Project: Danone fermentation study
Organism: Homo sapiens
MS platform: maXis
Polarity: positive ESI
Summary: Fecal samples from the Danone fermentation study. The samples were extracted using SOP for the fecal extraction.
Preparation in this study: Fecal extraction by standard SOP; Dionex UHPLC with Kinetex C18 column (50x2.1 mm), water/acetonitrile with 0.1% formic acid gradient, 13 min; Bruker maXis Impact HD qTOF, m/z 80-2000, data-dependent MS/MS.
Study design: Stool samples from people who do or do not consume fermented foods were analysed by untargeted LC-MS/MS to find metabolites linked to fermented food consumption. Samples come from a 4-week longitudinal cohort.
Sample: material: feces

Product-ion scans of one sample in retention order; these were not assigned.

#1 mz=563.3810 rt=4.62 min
# m/z (Th)	rel. int. %
563.3774	100
561.3364	7
542.7420	3
353.1035	6
337.1012	3
269.1465	2
255.1333	3
227.1243	3
201.1254	3
149.0604	2

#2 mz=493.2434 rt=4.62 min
# m/z (Th)	rel. int. %
493.2429	100
491.3242	14
491.2911	10
491.2378	21
460.4980	7
334.0953	12
330.8280	8
313.1478	8
288.0869	8
167.0707	7

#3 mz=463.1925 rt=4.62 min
# m/z (Th)	rel. int. %
463.1942	100
461.4581	3
461.2213	4
447.5221	3
443.2644	6
347.1085	7
289.1307	4
233.0764	4
209.0938	3
163.1169	4

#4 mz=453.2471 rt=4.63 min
# m/z (Th)	rel. int. %
453.2458	100
451.2634	22
451.2286	18
363.6905	9
295.2289	10
188.1038	9
172.9502	14
149.0532	13
142.0682	9
109.1000	9

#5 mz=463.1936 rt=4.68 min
# m/z (Th)	rel. int. %
463.1941	100
461.2511	5
461.2199	8
425.2311	4
425.2034	4
347.1120	16
310.1272	4
243.0790	4
233.0817	4
153.1244	6

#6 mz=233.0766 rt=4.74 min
# m/z (Th)	rel. int. %
233.0789	100
213.1112	3
209.0631	6
197.0129	4
195.0452	3
150.0518	3
145.0973	3
138.0162	3
127.0445	3
105.0327	11

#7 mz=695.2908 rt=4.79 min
# m/z (Th)	rel. int. %
695.2963	100
636.2703	22
635.2762	17
575.2496	14
385.1817	12
365.1466	20
353.1981	15
351.2021	25
337.1109	23
169.0996	14

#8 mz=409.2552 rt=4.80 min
# m/z (Th)	rel. int. %
409.2554	100
407.2409	8
350.1512	8
191.0956	7
182.0812	6
173.1506	7
163.0786	12
153.0934	7
129.0768	6
97.0634	6

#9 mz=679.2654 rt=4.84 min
# m/z (Th)	rel. int. %
367.1432	6
366.1375	18
365.1358	100
338.1100	11
337.1038	39

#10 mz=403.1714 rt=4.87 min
# m/z (Th)	rel. int. %
403.1721	100
366.1428	9
335.7620	10
322.9011	14
259.1602	12
213.1088	8
192.0950	10
184.0793	10
161.0921	10
148.1069	8

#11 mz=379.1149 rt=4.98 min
# m/z (Th)	rel. int. %
379.1121	100
363.2007	3
361.2034	3
329.0331	4
247.1746	4
241.0457	3
231.0944	4
190.9614	3
183.0565	3
129.0723	3

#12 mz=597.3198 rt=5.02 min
# m/z (Th)	rel. int. %
597.3231	100
595.3449	48
594.3940	10
483.1788	8
437.2040	10
419.2905	8
409.2199	18
337.1035	19
291.1929	8
261.1084	15

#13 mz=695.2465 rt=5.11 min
# m/z (Th)	rel. int. %
693.4470	5
693.3168	4
382.1326	25
381.1300	100
381.0398	4
338.1142	4
337.1042	21
335.2126	5

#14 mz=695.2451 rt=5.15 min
# m/z (Th)	rel. int. %
383.1362	4
382.1338	21
381.1298	100
338.1066	7
337.1048	22

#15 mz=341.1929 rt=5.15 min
# m/z (Th)	rel. int. %
341.1926	99
339.2448	16
339.1092	33
282.2237	8
228.9795	7
183.0359	12
163.0758	100
151.9915	7
105.0350	25
93.0666	8

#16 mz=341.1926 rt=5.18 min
# m/z (Th)	rel. int. %
341.1930	64
339.2454	11
339.1137	17
307.8638	6
205.0581	7
197.0112	6
189.1105	6
163.0752	100
159.0641	7
105.0331	28

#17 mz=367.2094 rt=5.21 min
# m/z (Th)	rel. int. %
367.2091	47
365.2297	14
365.1331	100
249.1504	4
149.0922	4
109.1012	5

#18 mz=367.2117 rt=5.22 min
# m/z (Th)	rel. int. %
367.2108	20
365.2256	6
365.1956	11
365.1339	100

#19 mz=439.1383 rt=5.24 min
# m/z (Th)	rel. int. %
439.1392	100
437.2580	19
437.2139	14
399.1687	10
365.1445	12
324.1712	10
299.2575	24
245.1585	11
239.1490	18
227.1328	12

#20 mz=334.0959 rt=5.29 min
# m/z (Th)	rel. int. %
334.0969	21
150.0628	13
149.0594	100
105.0333	12

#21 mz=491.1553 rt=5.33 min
# m/z (Th)	rel. int. %
475.1064	9
335.1000	10
334.0964	100
215.0224	5
197.0120	6
149.0595	19
105.0334	8

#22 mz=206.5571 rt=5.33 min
# m/z (Th)	rel. int. %
204.0518	9
197.0104	20
195.0475	14
178.9947	6
165.1143	7
161.9936	4
160.9922	7
150.9857	9
106.0365	4
105.0330	100

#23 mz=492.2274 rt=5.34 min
# m/z (Th)	rel. int. %
475.1068	9
335.0992	12
334.0965	100
215.0230	6
197.0119	5
149.0593	22
105.0334	9

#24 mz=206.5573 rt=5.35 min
# m/z (Th)	rel. int. %
204.0578	16
197.0142	33
195.0507	30
179.0053	23
165.1141	8
155.1094	6
148.0878	6
145.0165	5
106.0377	9
105.0338	100

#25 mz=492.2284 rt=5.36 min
# m/z (Th)	rel. int. %
475.1066	10
335.1008	11
334.0961	100
215.0218	7
197.0108	7
149.0591	19
105.0336	9

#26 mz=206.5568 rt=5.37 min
# m/z (Th)	rel. int. %
204.0537	23
197.0111	26
195.0509	21
178.9983	11
165.1126	14
150.9808	6
106.0427	6
105.0335	100

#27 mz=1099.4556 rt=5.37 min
# m/z (Th)	rel. int. %
1099.4543	100
1040.4370	6
1039.4513	16
979.4166	9
919.3938	8
859.3795	9
739.3342	4
619.2900	4
417.2384	6
225.1313	4

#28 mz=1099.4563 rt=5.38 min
# m/z (Th)	rel. int. %
1099.4602	100
1040.4443	4
1039.4420	11
979.4180	3
919.3949	3
859.3820	3
799.3519	3
739.3286	4
537.2871	4
477.2647	3

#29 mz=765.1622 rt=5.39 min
# m/z (Th)	rel. int. %
669.3356	20
469.0525	51
452.2668	14
452.0402	17
451.0452	100
449.2256	9
373.2273	14
347.0252	10
180.9599	9
149.0597	19

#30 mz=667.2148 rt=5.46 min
# m/z (Th)	rel. int. %
373.2256	11
355.2170	5
353.0982	7
339.2517	8
338.1075	22
337.1036	100
233.0773	7

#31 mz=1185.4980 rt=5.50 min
# m/z (Th)	rel. int. %
1185.4950	100
1126.4836	6
1125.4821	7
1066.4573	6
1065.4363	4
1006.4486	4
1005.4250	7
945.4047	3
886.3892	3
503.2817	4

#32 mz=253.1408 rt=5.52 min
# m/z (Th)	rel. int. %
253.1409	100
249.0645	13
236.2367	3
235.0930	3
231.8983	2
196.1250	3
175.9272	2
121.0177	2
112.1207	2
105.0322	3

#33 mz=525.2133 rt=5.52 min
# m/z (Th)	rel. int. %
525.2069	100
507.3327	9
409.1299	6
403.1779	8
305.0986	13
262.1118	7
202.1090	7
181.1220	5
175.1484	5
149.0574	5

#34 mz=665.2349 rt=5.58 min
# m/z (Th)	rel. int. %
352.1234	17
351.1204	100
338.1076	8
337.1035	47

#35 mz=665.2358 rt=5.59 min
# m/z (Th)	rel. int. %
353.1230	4
352.1236	22
351.1197	100
338.1082	11
337.1045	68

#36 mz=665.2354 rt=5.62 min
# m/z (Th)	rel. int. %
352.1217	24
351.1193	100
338.1079	16
337.1033	88

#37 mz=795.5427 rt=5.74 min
# m/z (Th)	rel. int. %
795.5454	100
793.4601	4
792.4125	3
791.5876	2
543.1246	3
481.2183	2
469.2197	2
337.1016	3
250.1753	3
189.1126	2

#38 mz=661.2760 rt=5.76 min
# m/z (Th)	rel. int. %
349.2022	7
349.1632	13
348.1617	13
347.1591	100
346.1851	9
345.1784	25
338.1087	11
337.1017	36
305.1813	7
291.0934	13

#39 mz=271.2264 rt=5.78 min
# m/z (Th)	rel. int. %
271.2236	100
225.2094	14
165.1216	21
137.1318	16
125.0957	21
109.1003	13
97.1030	12
95.0849	15
83.0846	14
81.0699	15

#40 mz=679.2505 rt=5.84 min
# m/z (Th)	rel. int. %
366.1380	14
365.1358	63
338.1084	20
337.1043	100

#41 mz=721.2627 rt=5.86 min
# m/z (Th)	rel. int. %
381.1168	5
380.1185	12
379.1164	55
366.1405	25
365.1362	100
164.0784	5
163.0754	25

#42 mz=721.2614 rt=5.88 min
# m/z (Th)	rel. int. %
380.1160	8
379.1143	33
367.1499	5
366.1389	18
365.1355	100
163.0752	24

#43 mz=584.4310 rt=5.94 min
# m/z (Th)	rel. int. %
503.1364	4
362.1282	23
243.2880	17
242.2842	100
163.0762	5

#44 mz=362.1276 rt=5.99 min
# m/z (Th)	rel. int. %
362.1270	13
301.1094	5
164.0783	15
163.0748	100
105.0331	18

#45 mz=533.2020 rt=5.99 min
# m/z (Th)	rel. int. %
521.1503	4
504.1404	5
503.1380	16
399.1121	8
363.1308	10
362.1279	100
301.1095	4
163.0755	22
105.0333	11

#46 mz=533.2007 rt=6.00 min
# m/z (Th)	rel. int. %
503.1372	11
399.1120	6
363.1324	12
362.1282	100
163.0752	14
105.0332	6

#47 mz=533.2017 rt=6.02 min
# m/z (Th)	rel. int. %
521.1478	6
504.1423	4
503.1368	14
399.1121	9
363.1314	12
362.1276	100
301.1098	5
197.0113	4
163.0748	17
105.0332	12

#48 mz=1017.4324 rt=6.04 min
# m/z (Th)	rel. int. %
1017.4345	11
1014.6085	10
1014.1072	19
1013.6005	11
679.3513	9
676.2880	33
675.2869	100
553.2575	7
375.0426	8
365.1356	9

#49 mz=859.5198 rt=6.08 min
# m/z (Th)	rel. int. %
859.5179	100
857.5392	35
857.0374	31
855.5535	4
451.2284	4
291.2327	5
177.1120	3
144.0748	3
133.0868	11
89.0607	7

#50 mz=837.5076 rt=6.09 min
# m/z (Th)	rel. int. %
837.5024	100
835.5251	34
835.0253	39
834.5001	4
827.0121	2
291.2318	3
247.2079	4
177.1121	5
133.0853	7
89.0604	5

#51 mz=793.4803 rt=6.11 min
# m/z (Th)	rel. int. %
793.4775	100
791.5003	40
790.9985	46
790.4670	3
291.2303	3
247.2047	5
221.1389	5
177.1123	7
133.0858	13
89.0590	8

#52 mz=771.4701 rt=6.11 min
# m/z (Th)	rel. int. %
771.4627	100
769.4881	39
768.9861	40
760.4800	4
291.2325	6
247.2050	6
221.1376	5
177.1128	5
133.0850	10
89.0594	10

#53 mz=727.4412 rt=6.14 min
# m/z (Th)	rel. int. %
727.4366	100
725.4606	44
724.9587	58
716.9481	5
716.4448	5
291.2311	5
221.1391	6
177.1109	9
133.0854	10
89.0596	7

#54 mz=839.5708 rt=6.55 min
# m/z (Th)	rel. int. %
839.5721	100
837.5557	1
836.6199	1
835.6234	3
501.2621	1
177.1147	1

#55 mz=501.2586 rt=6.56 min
# m/z (Th)	rel. int. %
501.2586	100
498.3208	2
446.2095	2
445.1954	10
427.1777	3
401.2069	4
399.1898	4
389.1312	2
371.1213	8
215.0444	10

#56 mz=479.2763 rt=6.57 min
# m/z (Th)	rel. int. %
479.2753	66
465.3773	44
423.2151	17
405.2042	25
349.1408	36
275.0659	13
219.0051	100
193.0620	13
191.0101	19
136.9997	56

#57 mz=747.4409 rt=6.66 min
# m/z (Th)	rel. int. %
446.2354	25
445.2324	100
389.1689	6

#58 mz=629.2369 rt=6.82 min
# m/z (Th)	rel. int. %
629.2347	100
611.4797	8
409.1244	16
338.1059	13
337.1039	9
326.2002	13
325.1959	18
261.1105	19
149.0572	8
133.0851	7

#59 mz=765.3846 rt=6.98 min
# m/z (Th)	rel. int. %
453.2640	4
452.2689	26
451.2671	100
337.1026	13

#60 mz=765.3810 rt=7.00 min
# m/z (Th)	rel. int. %
453.2653	7
452.2713	28
451.2689	100
338.1107	6
337.1050	34

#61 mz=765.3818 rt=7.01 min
# m/z (Th)	rel. int. %
452.2666	24
451.2663	100
451.2028	4
337.1032	29

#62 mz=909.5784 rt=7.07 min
# m/z (Th)	rel. int. %
909.5737	100
906.5004	6
905.5206	8
905.4816	8
864.5784	5
863.6216	8
863.5742	7
790.7766	6
369.1047	6
117.0863	7

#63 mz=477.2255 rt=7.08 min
# m/z (Th)	rel. int. %
477.2261	100
475.3030	13
419.2361	6
364.1755	6
363.1727	10
307.1096	7
238.1902	5
237.1893	7
133.0890	7
109.1016	5

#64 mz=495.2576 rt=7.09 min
# m/z (Th)	rel. int. %
495.2571	100
493.3496	7
492.3461	5
479.3917	8
440.1932	2
439.1906	12
383.1338	7
173.0206	3
155.0089	6
133.0868	6

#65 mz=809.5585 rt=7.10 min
# m/z (Th)	rel. int. %
809.5634	100
807.5065	5
806.5217	3
503.1191	2
495.2587	10
466.3115	2
395.3799	2
366.1452	3
337.1051	9
177.1232	3

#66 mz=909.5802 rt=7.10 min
# m/z (Th)	rel. int. %
909.5733	100
906.6274	10
906.5681	8
905.6038	18
905.5063	27
905.4017	8
864.5677	12
863.5745	9
591.3167	8
337.1025	9

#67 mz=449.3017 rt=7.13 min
# m/z (Th)	rel. int. %
449.3018	100
447.2985	9
447.2480	4
433.3496	5
432.3534	4
431.3596	7
273.1821	7
163.1093	4
134.1058	5
109.0990	5

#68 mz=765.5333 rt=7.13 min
# m/z (Th)	rel. int. %
765.5347	100
763.5511	2
762.4778	3
761.5810	2
450.3052	14
449.3032	32
449.2583	4
337.1076	4
315.2806	3
297.2568	2

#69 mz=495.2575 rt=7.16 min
# m/z (Th)	rel. int. %
495.2578	100
493.3322	37
479.3851	2
475.2890	2
451.3114	2
439.1983	11
283.1764	5
211.0954	6
133.0866	3
89.0615	2

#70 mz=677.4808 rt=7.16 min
# m/z (Th)	rel. int. %
677.4828	100
675.4626	3
366.1392	8
365.1358	35
365.0690	3
338.1057	3
337.1053	24
163.0757	1
133.0832	2

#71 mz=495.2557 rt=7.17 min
# m/z (Th)	rel. int. %
495.2558	100
493.3294	36
493.2814	5
439.1934	10
383.1311	4
307.1088	3
283.1753	4
251.0469	3
121.1036	2
95.0865	3

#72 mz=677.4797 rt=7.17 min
# m/z (Th)	rel. int. %
677.4813	100
675.4443	4
366.1368	17
365.1346	75
365.0427	4
363.2433	4
338.1071	5
337.1042	39

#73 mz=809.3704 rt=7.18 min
# m/z (Th)	rel. int. %
807.5462	12
806.6039	8
496.2618	36
495.2529	100
494.3339	7
494.3002	8
493.3334	17
467.3519	7
439.1927	9
337.1048	55

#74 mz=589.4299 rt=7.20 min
# m/z (Th)	rel. int. %
589.4280	100
429.3761	3
412.3625	12
411.3627	45

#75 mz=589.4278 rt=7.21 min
# m/z (Th)	rel. int. %
589.4297	100
587.4096	3
586.4686	2
586.3724	2
571.4189	2
429.3761	4
412.3662	8
411.3631	41
279.2278	2
133.0849	2

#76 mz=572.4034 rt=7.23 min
# m/z (Th)	rel. int. %
337.1047	22
291.2168	38
233.1719	23
215.1491	38
186.1213	47
175.1334	48
157.1041	50
117.0926	100
99.0796	54
81.0303	43

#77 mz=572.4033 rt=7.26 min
# m/z (Th)	rel. int. %
447.2888	28
337.1041	32
244.1647	36
233.1757	24
215.1465	36
186.1236	74
157.1021	40
133.0997	32
117.0902	100
81.0304	26

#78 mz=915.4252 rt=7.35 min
# m/z (Th)	rel. int. %
603.3192	5
602.3140	27
601.3113	100
527.2391	5
315.0972	11
259.0335	5

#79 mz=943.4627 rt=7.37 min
# m/z (Th)	rel. int. %
603.3182	4
602.3189	31
601.3115	100
527.2411	4
499.2400	6
315.0966	11
259.0375	9
179.0659	4

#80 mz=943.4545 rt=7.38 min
# m/z (Th)	rel. int. %
603.3200	7
602.3142	30
601.3106	100
545.2560	5
527.2430	5
499.2354	4
485.3584	6
443.1821	6
315.0956	14
259.0323	4

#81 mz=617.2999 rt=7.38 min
# m/z (Th)	rel. int. %
617.3009	100
615.4578	10
615.3939	10
505.1778	11
431.1263	11
427.3609	8
351.1425	7
315.0955	8
269.1409	8
215.8169	9

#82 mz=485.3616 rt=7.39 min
# m/z (Th)	rel. int. %
485.3605	100
483.3606	16
483.3157	12
483.2831	8
482.3568	9
482.2699	7
209.0107	6
181.0931	10
173.1036	6
120.0802	7

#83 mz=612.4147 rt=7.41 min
# m/z (Th)	rel. int. %
612.4152	100
610.4316	6
609.3134	4
411.3650	5
313.1993	5
295.2235	4
233.1786	6
215.1431	5
175.1345	6
117.0892	10

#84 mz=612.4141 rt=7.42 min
# m/z (Th)	rel. int. %
612.4174	100
610.4128	4
609.4240	7
317.1839	5
259.0297	6
186.1252	13
180.9887	5
175.1311	5
117.0905	8
99.0794	4

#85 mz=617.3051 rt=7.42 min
# m/z (Th)	rel. int. %
617.3082	100
615.4307	7
614.4080	8
543.2381	9
487.1689	6
389.1715	7
315.1003	21
269.1366	10
259.0336	10
179.0679	8

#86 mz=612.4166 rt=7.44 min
# m/z (Th)	rel. int. %
612.4150	100
609.9290	5
595.3242	6
315.0949	6
244.1774	5
215.1461	8
186.1228	9
180.9904	7
175.1350	5
117.0924	5

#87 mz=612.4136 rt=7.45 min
# m/z (Th)	rel. int. %
612.4152	100
610.4385	6
595.3182	4
561.2454	4
244.1647	7
215.1445	7
180.9876	7
175.1317	7
157.1030	5
117.0915	8

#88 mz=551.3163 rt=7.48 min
# m/z (Th)	rel. int. %
551.3209	100
549.4879	3
549.4045	3
549.3018	14
495.2604	7
478.2527	5
477.2464	11
449.2464	8
309.2089	5
139.0038	4

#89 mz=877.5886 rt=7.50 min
# m/z (Th)	rel. int. %
877.5864	100
875.6051	8
875.5240	7
873.6200	9
614.9662	5
596.2805	4
535.3320	8
365.1377	5
309.2735	6
167.0860	5

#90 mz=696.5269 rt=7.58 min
# m/z (Th)	rel. int. %
696.5322	77
693.4776	14
693.4286	10
693.3925	7
679.5056	8
489.7762	8
413.2411	7
310.2796	26
309.2805	100
98.8707	8

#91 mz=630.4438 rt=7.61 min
# m/z (Th)	rel. int. %
630.4451	25
627.4882	21
627.4125	30
325.2072	25
244.1613	23
215.1247	31
195.1447	20
186.1246	48
175.1326	53
117.0892	100

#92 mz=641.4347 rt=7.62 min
# m/z (Th)	rel. int. %
641.4365	100
639.4595	6
638.9507	4
337.1033	11
326.2065	4
325.1983	9
233.1779	4
215.1462	3
186.1225	7
117.0901	5

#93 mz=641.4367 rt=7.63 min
# m/z (Th)	rel. int. %
641.4394	100
639.4592	7
638.9608	5
337.1001	5
325.1948	10
244.1697	7
233.1758	4
215.1449	7
186.1243	8
117.0901	6

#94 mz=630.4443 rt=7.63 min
# m/z (Th)	rel. int. %
447.3040	28
302.2087	23
273.1871	34
244.1689	26
233.1754	26
186.1230	84
175.1336	75
157.1028	24
117.0911	100
81.0299	28

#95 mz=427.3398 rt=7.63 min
# m/z (Th)	rel. int. %
427.3411	100
425.3390	13
409.3528	8
233.1974	8
215.1882	9
193.1602	7
179.1409	8
166.0851	9
161.1343	12
135.1189	12

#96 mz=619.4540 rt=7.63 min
# m/z (Th)	rel. int. %
617.4488	27
617.3989	24
291.2192	30
233.1750	53
204.1544	60
195.1498	29
175.1306	100
166.1289	27
117.0902	82
108.0877	30

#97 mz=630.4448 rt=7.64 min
# m/z (Th)	rel. int. %
628.4335	18
627.4241	32
389.2513	42
244.1648	22
233.1745	28
215.1445	30
186.1232	32
175.1307	60
117.0907	100
81.0312	27

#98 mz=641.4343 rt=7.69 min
# m/z (Th)	rel. int. %
641.4349	100
639.4528	6
337.1002	12
325.2026	9
297.2751	6
273.1881	5
244.1773	6
227.1276	5
215.1506	6
117.0879	6

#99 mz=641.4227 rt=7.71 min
# m/z (Th)	rel. int. %
638.5125	34
563.3809	36
505.3332	42
447.2669	30
337.1033	100
326.2054	49
325.1904	28
273.1854	71
244.1653	43
117.0920	97

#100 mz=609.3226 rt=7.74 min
# m/z (Th)	rel. int. %
609.3254	100
607.4315	11
606.7041	7
554.2604	9
553.2667	13
497.1979	11
425.3368	9
191.1819	10
157.1188	7
113.0999	8

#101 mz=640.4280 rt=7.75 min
# m/z (Th)	rel. int. %
640.4279	100
638.4186	10
637.9512	13
637.5024	16
637.4318	19
338.1086	10
337.1064	25
325.1995	26
302.2161	10
253.1450	9

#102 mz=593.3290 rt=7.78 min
# m/z (Th)	rel. int. %
593.3315	100
591.4252	9
591.3683	12
591.3168	12
557.4704	11
537.2763	11
414.3802	6
310.3119	9
281.2505	7
101.0572	9

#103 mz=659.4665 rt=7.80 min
# m/z (Th)	rel. int. %
233.1745	63
215.1458	24
206.1414	19
186.1243	41
175.1337	100
157.1215	24
135.0967	23
117.0896	81
99.0799	17
81.0313	31

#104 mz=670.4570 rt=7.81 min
# m/z (Th)	rel. int. %
670.4587	100
668.4720	7
667.9786	10
667.5176	7
667.4723	7
365.1433	5
273.1870	5
215.1449	5
186.1287	5
117.0906	8

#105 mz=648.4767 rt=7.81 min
# m/z (Th)	rel. int. %
645.4458	8
338.1066	17
337.1033	100
291.2239	6
233.1740	11
204.1560	17
176.1401	5
175.1320	20
118.0961	8
117.0910	34

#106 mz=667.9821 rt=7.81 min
# m/z (Th)	rel. int. %
667.9781	94
666.4344	48
665.4771	57
665.4321	38
665.3925	43
659.4689	38
448.3002	37
215.1447	72
186.1249	100
117.0909	82

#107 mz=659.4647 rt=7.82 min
# m/z (Th)	rel. int. %
657.4770	23
657.4437	24
656.5374	22
244.1736	25
233.1709	30
215.1442	33
186.1243	64
175.1319	61
117.0905	100
81.0299	27

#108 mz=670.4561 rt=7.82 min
# m/z (Th)	rel. int. %
670.4549	100
668.4856	11
667.9730	9
667.5079	6
365.1371	4
325.1965	4
273.1904	6
233.1716	4
227.1268	3
117.0897	5

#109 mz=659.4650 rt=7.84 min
# m/z (Th)	rel. int. %
656.5299	32
389.2534	40
302.2075	24
244.1649	89
233.1764	44
215.1435	53
186.1249	71
175.1353	45
117.0908	100
115.0709	23

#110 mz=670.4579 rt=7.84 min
# m/z (Th)	rel. int. %
670.4567	100
668.5187	4
668.4717	7
667.9744	11
659.9693	4
273.1799	4
215.1425	7
186.1249	5
175.1318	7
117.0881	10

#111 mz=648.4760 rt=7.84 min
# m/z (Th)	rel. int. %
338.1165	7
337.1038	100
233.1724	18
204.1569	8
175.1355	24
166.1272	8
157.1251	6
137.0989	6
117.0915	34
108.0854	22

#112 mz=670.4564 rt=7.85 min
# m/z (Th)	rel. int. %
670.4571	100
668.4819	10
667.9791	12
667.5148	5
273.1829	5
244.1664	4
215.1440	6
186.1222	4
117.0891	6
81.0316	4

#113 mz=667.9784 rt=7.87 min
# m/z (Th)	rel. int. %
667.9859	100
665.4348	56
659.9666	28
447.2931	33
365.1375	25
244.1618	58
233.1753	23
186.1244	28
175.1306	21
117.0890	85

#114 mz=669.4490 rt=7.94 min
# m/z (Th)	rel. int. %
669.4525	100
667.4506	10
666.9755	21
457.2771	10
401.2143	9
345.1579	12
325.1996	13
311.2934	10
197.0067	9
115.0741	9

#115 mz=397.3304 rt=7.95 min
# m/z (Th)	rel. int. %
397.3302	100
395.3666	12
395.3315	6
253.1255	5
206.1927	4
183.1733	4
175.1102	4
161.1257	4
157.0974	4
95.0889	4

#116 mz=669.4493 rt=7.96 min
# m/z (Th)	rel. int. %
669.4491	100
667.4789	19
666.9730	12
659.4911	8
401.2068	15
366.1511	11
325.2006	10
243.1513	9
197.0091	15
87.0445	10

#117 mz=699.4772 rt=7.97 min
# m/z (Th)	rel. int. %
699.4747	100
697.5064	18
697.4661	12
697.0020	22
689.4833	6
540.4688	7
459.3339	21
273.7009	6
273.1842	10
117.0908	7

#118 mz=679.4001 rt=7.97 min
# m/z (Th)	rel. int. %
679.4038	100
677.4220	15
366.1369	25
365.1359	99
338.1049	11
337.1046	43
262.2025	8
233.1717	13
175.1312	35
117.0924	15
